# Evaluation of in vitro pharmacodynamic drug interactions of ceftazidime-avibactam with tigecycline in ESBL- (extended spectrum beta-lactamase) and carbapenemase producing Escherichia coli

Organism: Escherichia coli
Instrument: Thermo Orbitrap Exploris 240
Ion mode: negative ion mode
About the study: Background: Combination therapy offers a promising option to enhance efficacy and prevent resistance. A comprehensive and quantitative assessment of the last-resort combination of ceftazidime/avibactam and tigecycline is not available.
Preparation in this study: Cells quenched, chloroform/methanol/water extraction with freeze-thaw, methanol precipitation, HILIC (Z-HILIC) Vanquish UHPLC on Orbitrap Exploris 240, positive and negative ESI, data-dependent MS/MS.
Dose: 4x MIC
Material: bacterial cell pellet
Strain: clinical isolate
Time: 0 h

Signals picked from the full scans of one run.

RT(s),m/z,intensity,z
771,269.0129,2.1e5,-
771,124.0197,1.9e5,-
771,248.0304,7.7e4,-
772,73.0296,4.6e5,-
772,219.0625,8.9e4,-
772,261.0383,1.8e6,1
772,359.0157,8.0e4,-
775,61.0182,1.9e6,-
775,73.0296,4.3e5,-
775,71.0139,1.6e5,-
776,678.0951,8.0e5,1
776,339.0464,5.5e5,2
776,349.5357,1.5e5,-
776,700.0772,1.1e5,1
777,115.0038,1.1e6,1
777,73.0296,4.6e5,-
777,259.0226,3.0e5,1
779,71.0139,4.2e5,1
779,83.0252,3.8e5,-
779,116.9287,2.7e5,-
779,106.0412,9.5e4,-
781,156.9911,4.2e5,-
781,289.0333,3.1e5,1
782,146.9662,5.0e5,-
783,106.0412,8.3e4,-
783,129.0195,2.7e5,-
786,129.0195,4.6e5,1
786,374.0635,3.1e5,2
786,286.9122,1.5e5,-
786,111.0089,7.7e4,-
786,173.0094,9.8e5,1
786,362.0515,3.7e5,1
786,116.9287,2.9e5,-
786,85.0296,1.6e5,-
786,179.0384,1.4e5,-
787,639.1091,1.8e6,1
787,313.9313,2.4e5,-
787,601.1624,1.8e5,1
787,189.0520,8.5e4,-
788,203.0676,1.3e5,-
788,242.1513,9.3e4,-
788,61.0182,2.0e6,-
789,232.9249,1.1e5,-
789,355.9785,7.5e4,1
792,179.0383,1.4e5,-
793,73.0296,4.5e5,-
794,61.0182,1.9e6,-
794,89.0245,2.9e5,-
794,423.0306,1.3e5,-
794,402.9956,1.1e6,1
794,165.0195,2.2e5,-
794,424.9776,1.0e5,-
797,73.0296,4.6e5,-
797,78.9591,8.6e4,-
799,65.0146,1.6e5,-
800,61.0182,1.9e6,-
801,146.9661,7.0e5,-
801,156.9911,4.0e5,-
802,141.0172,2.2e6,-
802,480.9823,7.8e4,-
803,61.0182,1.9e6,-
804,531.2423,1.1e5,1
805,96.9602,3.5e5,-
806,156.9911,3.9e5,-
807,61.0182,1.9e6,-
808,96.9602,1.4e6,-
808,259.0226,7.4e5,1
808,241.0581,6.2e5,1
809,356.1721,1.0e5,1
809,138.9708,7.9e4,-
810,96.9602,2.0e6,-
810,61.0182,1.9e6,-
810,191.0200,7.1e5,1
810,236.9530,6.1e5,-
810,116.9287,5.0e5,-
810,195.9060,4.8e5,1
810,136.8918,3.3e5,-
810,149.0093,3.0e5,1
810,205.0355,2.4e5,1
810,192.9116,1.9e5,-
810,236.9882,1.5e5,-
810,216.9096,1.4e5,-
810,135.8950,1.1e5,-
810,237.9532,7.9e4,-
810,133.0144,1.5e6,-
810,134.8948,1.0e6,-
810,73.0296,4.5e5,-
810,133.9919,1.0e5,-
811,141.0171,2.2e6,-
811,165.0195,3.8e5,-
811,156.9910,3.6e5,-
812,61.0183,1.9e6,-
812,247.9901,7.4e4,-
813,156.9911,3.7e5,-
815,235.9538,1.9e5,-
815,386.0167,2.3e5,1
816,141.0171,2.3e6,-
816,83.0251,4.1e5,-
816,278.0007,1.7e5,-
817,156.9910,3.9e5,-
817,286.9121,1.5e5,-
818,313.9312,2.3e5,-
818,96.9602,3.8e5,-
819,61.0182,1.9e6,-
819,61.9890,1.4e5,-
820,258.0386,3.1e5,1
820,133.0144,9.6e5,-
821,61.0181,1.9e6,-
822,141.0171,2.2e6,-
823,146.9661,4.8e5,-
823,184.9858,6.0e5,1
823,179.0383,1.5e5,-
824,141.0171,2.2e6,-
826,252.9788,7.4e4,-
826,141.0171,2.2e6,-
826,146.9661,4.7e5,-
826,302.1472,7.6e4,1
827,232.9248,1.0e5,-
828,61.0182,1.8e6,-
828,156.9910,4.0e5,-
828,250.9818,1.8e5,-
830,809.2914,1.8e5,-
830,210.9318,1.4e5,-
831,83.0252,4.0e5,-
831,808.6227,1.9e5,3
831,106.0412,1.2e5,-
831,61.0182,1.9e6,-
831,429.0883,4.4e5,1
831,156.9911,3.8e5,-
831,809.6258,7.4e4,-
833,141.0171,2.0e6,-
833,340.1131,1.9e5,1
833,356.0872,8.9e4,1
833,127.0014,1.3e5,-
834,208.9348,3.8e5,-
835,156.9910,3.7e5,-
835,141.0171,2.1e6,-
836,274.1410,4.3e5,1
836,179.0383,1.6e5,-
837,73.0296,5.0e5,-
838,106.0412,1.2e5,-
838,149.0093,1.9e5,-
838,115.0038,1.2e5,-
838,134.0177,1.1e5,-
838,235.9918,8.3e4,-
839,61.0181,2.1e6,-
839,411.1503,9.7e5,1
839,427.1241,4.0e5,1
839,779.3424,3.2e5,1
839,236.9881,2.8e5,1
839,263.4755,1.9e5,2
839,801.3244,1.5e5,1
839,97.2931,8.8e4,-
839,147.0301,8.3e4,-
839,817.2983,7.4e4,1
840,505.9886,1.5e6,1
840,191.0199,9.3e5,1
840,445.0879,3.4e5,1
840,426.0228,2.6e5,1
840,587.9789,8.1e4,-
840,205.0355,3.4e5,-
840,489.0933,1.6e5,1
840,433.1321,1.3e5,1
840,487.1354,1.1e5,1
841,386.1215,8.8e4,-
841,507.0666,8.4e4,-
841,141.0171,2.0e6,-
841,89.0245,3.4e5,-
841,449.1061,1.2e5,-
841,235.9739,8.7e4,-
843,156.9911,3.8e5,-
843,65.0146,2.1e5,-
843,527.9705,1.2e5,1
843,141.0171,2.1e6,-
843,155.0019,6.5e5,-
843,73.0296,4.6e5,-
843,106.0412,1.5e5,-
843,247.9901,7.4e4,-
844,116.9287,3.6e5,-
844,119.0171,2.1e5,-
847,61.0182,1.9e6,-
848,402.0116,4.6e5,1
848,235.9538,2.4e5,-
848,286.9121,1.7e5,-
849,272.8834,3.4e5,-
849,275.0887,2.1e5,1
849,273.8833,8.2e4,1
850,61.0181,1.9e6,-
850,208.9348,4.6e5,-
850,313.9312,2.6e5,-
850,184.9859,5.6e5,-
852,146.9661,4.9e5,-
853,604.0698,1.0e5,1
853,184.9858,6.3e5,-
853,620.0532,1.9e5,1
853,337.0780,9.8e4,1
855,61.0181,2.0e6,-
855,61.0182,2.0e6,-
856,119.0171,2.0e5,-
857,381.2389,2.2e5,-
857,375.2187,1.1e5,-
857,61.0181,2.0e6,-
857,162.0982,1.9e5,-
857,533.3680,1.1e5,-
857,569.3446,9.3e4,-
857,353.2366,8.9e4,-
858,136.0995,6.3e5,-
858,178.1213,6.0e5,-
858,131.0827,1.9e5,1
858,359.2569,1.8e5,-
858,180.1217,1.6e5,-
858,575.3648,1.1e5,-
858,395.2335,1.1e5,-
858,255.1076,1.0e5,-
858,742.0678,4.5e5,1
858,261.1277,3.8e5,-
858,539.3883,1.6e5,-
858,277.1016,1.1e5,-
858,160.0825,9.1e4,-
859,89.0245,3.3e5,-
861,61.0182,2.0e6,-
861,686.6947,9.5e4,2
862,179.1286,1.1e5,-
862,237.0833,1.1e5,-
862,264.1022,8.2e4,-
863,184.9858,4.7e5,-
864,146.9661,6.9e5,-
865,155.0019,6.3e5,-
865,156.9910,3.5e5,-
867,141.0171,1.9e6,-
869,156.9910,3.7e5,-
870,78.9591,1.5e5,-
872,155.0019,6.7e5,-
872,156.9911,3.7e5,-
872,179.0383,1.6e5,-
872,444.0565,1.0e5,1
874,134.8948,3.6e5,-
874,305.0690,2.8e5,2
874,611.1446,2.5e5,1
875,83.0251,4.6e5,-
875,783.2186,2.2e5,2
875,106.0412,1.3e5,-
875,686.6948,9.1e4,2
875,194.9060,1.8e6,-
875,156.9910,3.3e5,-
875,195.9060,2.4e5,-
875,136.8918,1.3e5,-
875,192.9115,8.6e4,-
875,61.9872,7.4e4,-
876,191.0199,4.2e5,1
876,205.0355,2.3e5,1
876,244.9526,8.4e4,-
877,166.9753,7.1e5,1
877,78.9591,5.1e5,-
877,228.0516,3.7e5,1
877,246.0621,8.5e5,1
877,442.0176,2.9e5,1
877,767.7212,9.1e4,2
877,304.0610,8.5e4,-
878,119.0171,2.1e5,-
878,83.0251,4.1e5,-
879,145.0984,2.2e6,-
879,482.9616,2.7e5,-
880,61.9890,1.7e5,-
880,61.0181,2.0e6,-
880,141.0171,1.9e6,-
880,160.0825,8.8e4,-
881,131.0351,9.4e4,-
882,227.1015,2.0e5,1
882,319.0637,1.1e5,-
882,233.1216,2.9e5,-
882,150.1152,2.1e5,-
882,325.0839,1.8e5,-
882,249.0955,9.0e4,-
882,209.0771,8.0e4,-
883,146.9661,9.4e5,-
883,236.0961,1.0e5,-
883,141.0171,1.7e6,-
884,346.0272,7.5e4,-
886,73.0295,4.7e5,-
887,133.0144,1.5e6,-
887,767.7212,1.2e5,2
888,61.0182,1.9e6,-
888,155.0019,6.5e5,-
890,630.1035,1.1e5,2
890,579.0269,7.1e5,1
890,402.9954,2.0e5,1
890,601.0090,1.2e5,1
891,141.0170,1.9e6,-
891,289.0100,1.3e5,2
892,83.0251,4.3e5,-
892,106.0411,1.2e5,-
893,61.0181,1.9e6,-
893,141.0170,1.8e6,-
893,60.0194,8.1e4,-
895,156.9910,3.6e5,-
895,116.9287,3.5e5,-
897,146.9661,8.6e5,-
899,155.0019,6.4e5,-
899,73.0295,4.4e5,-
900,156.9912,3.3e5,-
901,141.0170,1.9e6,-
901,119.0171,2.0e5,-
902,61.0181,1.9e6,-
902,133.0144,1.1e6,-
902,179.0383,1.6e5,-
903,61.0182,1.9e6,-
903,763.6963,2.5e5,2
904,155.0019,6.6e5,-
905,61.0182,1.8e6,-
905,83.0251,3.8e5,-
907,141.0170,1.9e6,-
907,146.9661,6.3e5,-
907,155.0019,6.6e5,-
907,83.0251,4.3e5,-
908,61.0182,1.9e6,-
908,141.0171,1.8e6,-
909,61.0181,1.9e6,-
910,606.6544,2.4e5,-
910,614.6410,1.1e5,2
910,106.0412,1.0e5,-
910,625.6320,9.9e4,2
910,91.0302,9.1e4,-
911,595.6635,1.9e6,2
911,61.0182,1.9e6,-
911,133.0144,1.1e6,-
911,617.6451,1.0e5,2
911,73.0295,4.7e5,-
911,156.9910,3.9e5,-
911,607.1562,1.3e5,2
912,61.0181,2.0e6,-
913,844.7225,6.7e5,2
913,855.7136,1.0e5,2
916,119.0171,2.1e5,-
916,763.6964,1.4e5,2
917,141.0171,1.8e6,-
917,156.9910,3.6e5,-
918,141.0171,1.9e6,-
919,61.0181,2.0e6,-
921,83.0251,4.4e5,-
922,141.0170,1.8e6,-
922,155.0019,6.9e5,-
923,61.0181,1.9e6,-
925,61.0181,1.9e6,-
925,141.0170,1.8e6,-
926,860.2197,3.4e5,2
926,141.0171,1.8e6,-
926,73.0295,4.5e5,-
926,439.0861,3.1e5,1
928,162.8936,1.6e5,-
928,438.5844,9.0e5,1
928,237.8714,1.5e5,-
928,160.8929,1.0e5,-
928,159.8940,1.0e5,-
929,234.8723,1.2e5,-
929,242.8729,8.4e4,-
929,239.8716,8.0e4,-
929,240.8709,2.1e5,-
929,238.8702,1.4e5,-
929,156.8950,8.6e4,-
929,236.8706,8.2e4,-
930,83.0251,4.2e5,-
930,106.0412,1.1e5,-
930,91.0302,8.4e4,-
931,748.1993,9.8e4,2
931,155.0019,7.1e5,-
936,73.0296,4.7e5,-
936,133.0144,7.2e5,-
936,146.9661,4.7e5,-
938,481.9776,1.1e5,1
938,141.0171,1.8e6,-
939,61.0182,1.9e6,-
939,179.0383,1.5e5,1
939,829.2258,9.6e4,2
941,73.0296,4.3e5,-
941,432.5590,1.2e5,2
942,156.9911,3.6e5,-
943,355.9784,1.0e5,-
943,61.0182,2.0e6,-
943,155.0019,6.9e5,-
944,73.0296,4.3e5,-
946,60.0179,9.4e4,-
946,83.0252,4.7e5,-
946,89.0246,3.6e5,-
946,106.0412,1.6e5,-
947,61.0182,1.9e6,-
947,165.0195,3.6e5,-
947,524.6266,1.6e5,2
947,293.0132,7.9e4,2
948,89.0245,4.0e5,-
949,121.0296,1.3e5,-
949,73.0296,4.7e5,-
949,205.0355,1.6e5,1
950,668.1651,3.5e5,3
951,133.0144,1.1e6,-
951,220.9712,1.8e5,-
951,155.0019,7.4e5,-
951,247.9901,9.8e4,-
953,250.9817,4.4e5,-
953,278.0006,2.3e5,-
